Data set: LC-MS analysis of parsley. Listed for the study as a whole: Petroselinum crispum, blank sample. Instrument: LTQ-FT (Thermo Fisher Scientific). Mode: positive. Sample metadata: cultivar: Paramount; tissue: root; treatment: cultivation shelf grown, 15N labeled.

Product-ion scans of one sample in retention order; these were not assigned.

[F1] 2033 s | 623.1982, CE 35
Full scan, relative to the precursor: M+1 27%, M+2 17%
189.072(4) 207.128(5)
237.087(6) 254.306(8)
255.136(100) 416.207(2)
416.934(10) 439.512(2)
493.411(3) 605.349(4)

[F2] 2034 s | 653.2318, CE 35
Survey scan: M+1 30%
188.987(39) 207.009(100)

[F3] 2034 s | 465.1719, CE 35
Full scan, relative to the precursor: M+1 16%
144.931(6) 162.922(17)
252.885(3) 266.847(3)
270.947(3) 302.962(7)
320.830(100) 321.877(5)
338.874(81) 339.856(4)

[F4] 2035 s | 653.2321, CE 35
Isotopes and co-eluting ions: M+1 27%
188.016(1) 189.014(40)
206.177(9) 207.128(100)
635.406(2)

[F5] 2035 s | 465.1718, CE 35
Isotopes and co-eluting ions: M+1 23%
145.033(7) 162.947(17)
270.881(5) 303.127(7)
320.201(19) 320.913(100)
322.013(6) 338.288(11)
338.965(85) 339.979(6)

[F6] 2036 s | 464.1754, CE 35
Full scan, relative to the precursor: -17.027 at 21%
144.936(9) 162.940(23)
284.829(3) 288.217(3)
303.076(8) 319.686(5)
320.352(17) 321.054(100)
338.864(81) 356.239(6)

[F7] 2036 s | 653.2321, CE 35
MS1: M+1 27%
189.100(37) 207.106(100)
208.173(3)

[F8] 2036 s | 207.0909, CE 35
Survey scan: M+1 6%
189.025(100)

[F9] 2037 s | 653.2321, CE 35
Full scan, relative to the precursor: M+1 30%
189.118(39) 206.118(11)
207.130(100) 491.169(1)
607.438(2) 635.321(2)

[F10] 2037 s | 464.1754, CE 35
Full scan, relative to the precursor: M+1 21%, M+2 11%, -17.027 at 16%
145.034(8) 159.068(3)
162.949(20) 252.972(3)
288.140(4) 320.106(9)
320.984(100) 338.922(80)
356.207(5) 446.700(6)

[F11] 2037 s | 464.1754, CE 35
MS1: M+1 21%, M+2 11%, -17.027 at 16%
144.904(6) 162.849(23)
270.895(4) 302.920(10)
320.368(27) 320.987(100)
322.031(8) 338.328(15)
338.983(79) 340.007(6)

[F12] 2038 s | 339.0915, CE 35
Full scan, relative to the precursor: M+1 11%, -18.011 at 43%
144.854(6) 158.955(8)
163.048(15) 291.205(5)
292.224(8) 293.164(11)
301.071(5) 303.053(8)
320.182(39) 321.029(100)

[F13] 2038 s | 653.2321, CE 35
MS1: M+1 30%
189.073(43) 190.094(3)
207.035(100) 208.103(5)
635.440(2)

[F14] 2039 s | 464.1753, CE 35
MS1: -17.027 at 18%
144.939(7) 159.065(3)
162.912(18) 252.923(3)
266.723(3) 302.982(8)
320.827(100) 338.360(8)
339.072(56) 356.283(4)

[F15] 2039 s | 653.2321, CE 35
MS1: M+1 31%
188.097(2) 189.060(33)
206.158(9) 207.023(100)
491.321(2) 523.293(4)
607.356(2) 617.084(2)
634.764(4) 635.464(2)

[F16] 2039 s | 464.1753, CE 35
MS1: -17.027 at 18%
145.068(7) 163.008(17)
302.939(10) 320.234(16)
320.972(100) 321.966(7)
338.314(14) 338.962(69)
340.031(5) 447.046(5)

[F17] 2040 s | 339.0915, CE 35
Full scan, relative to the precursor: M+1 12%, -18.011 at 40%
144.967(7) 159.064(9)
162.969(14) 292.179(10)
293.308(8) 298.097(6)
303.171(20) 320.362(63)
321.147(100) 330.288(17)

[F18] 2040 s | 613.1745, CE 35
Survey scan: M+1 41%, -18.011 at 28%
311.245(20) 386.346(6)
451.341(7) 475.158(12)
559.281(13) 569.378(7)
576.107(11) 577.232(51)
595.175(100) 604.406(8)

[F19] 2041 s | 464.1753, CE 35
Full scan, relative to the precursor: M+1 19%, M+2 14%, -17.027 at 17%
145.050(9) 163.011(20)
270.906(4) 303.108(8)
320.273(16) 320.934(100)
338.371(13) 339.078(71)
356.232(6) 446.420(4)

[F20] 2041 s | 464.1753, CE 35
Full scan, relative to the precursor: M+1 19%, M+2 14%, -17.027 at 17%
145.050(7) 162.878(20)
302.870(7) 320.084(11)
320.913(100) 322.042(7)
338.875(95) 339.917(5)
428.930(4) 446.857(6)

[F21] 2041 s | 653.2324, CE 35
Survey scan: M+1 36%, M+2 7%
189.079(44) 206.134(13)
207.164(100) 429.704(5)
430.306(4) 522.561(4)
563.133(7) 565.072(3)
634.329(8) 635.335(5)

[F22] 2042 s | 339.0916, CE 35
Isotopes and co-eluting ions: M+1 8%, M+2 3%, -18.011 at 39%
159.060(7) 163.006(15)
281.214(6) 291.278(6)
292.167(9) 293.243(11)
303.241(11) 320.321(54)
321.213(100) 330.186(6)

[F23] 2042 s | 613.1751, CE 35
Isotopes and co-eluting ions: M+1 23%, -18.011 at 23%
311.214(15) 451.075(8)
475.242(8) 509.190(5)
527.534(14) 541.084(5)
559.398(7) 569.407(5)
577.284(34) 595.365(100)

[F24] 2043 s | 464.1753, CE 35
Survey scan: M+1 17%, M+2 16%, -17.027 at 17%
145.007(9) 163.026(19)
270.848(3) 302.947(7)
320.163(9) 320.905(100)
338.408(15) 339.045(66)
356.039(4) 445.412(5)

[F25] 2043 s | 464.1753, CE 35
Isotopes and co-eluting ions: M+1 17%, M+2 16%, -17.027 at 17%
145.043(8) 162.923(22)
270.850(5) 303.155(6)
320.306(29) 320.980(97)
321.943(8) 338.920(100)
339.939(5) 446.476(7)

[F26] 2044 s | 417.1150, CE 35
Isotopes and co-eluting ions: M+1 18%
251.274(36) 255.164(70)
287.179(24) 354.296(30)
371.260(27) 381.028(38)
398.368(46) 399.377(100)
407.661(42) 408.332(38)

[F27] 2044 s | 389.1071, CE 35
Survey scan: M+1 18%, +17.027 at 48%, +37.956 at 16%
227.138(6) 267.082(6)
307.262(7) 322.369(18)
327.243(6) 345.007(8)
353.138(19) 359.163(7)
371.120(100) 380.175(9)

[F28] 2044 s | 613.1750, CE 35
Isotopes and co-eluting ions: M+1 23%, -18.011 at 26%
310.200(7) 311.246(25)
451.291(26) 475.180(13)
479.172(8) 559.367(8)
568.312(6) 577.347(98)
595.178(100) 603.857(9)

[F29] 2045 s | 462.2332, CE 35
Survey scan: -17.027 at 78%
145.014(9) 163.021(23)
288.123(4) 303.033(11)
320.307(19) 320.948(100)
338.388(14) 338.993(77)
356.116(4) 445.338(5)

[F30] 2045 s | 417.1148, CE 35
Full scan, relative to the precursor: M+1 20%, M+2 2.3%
251.261(44) 255.045(100)
287.196(17) 323.075(16)
345.054(19) 355.099(19)
371.318(21) 398.264(48)
399.205(73) 408.062(41)
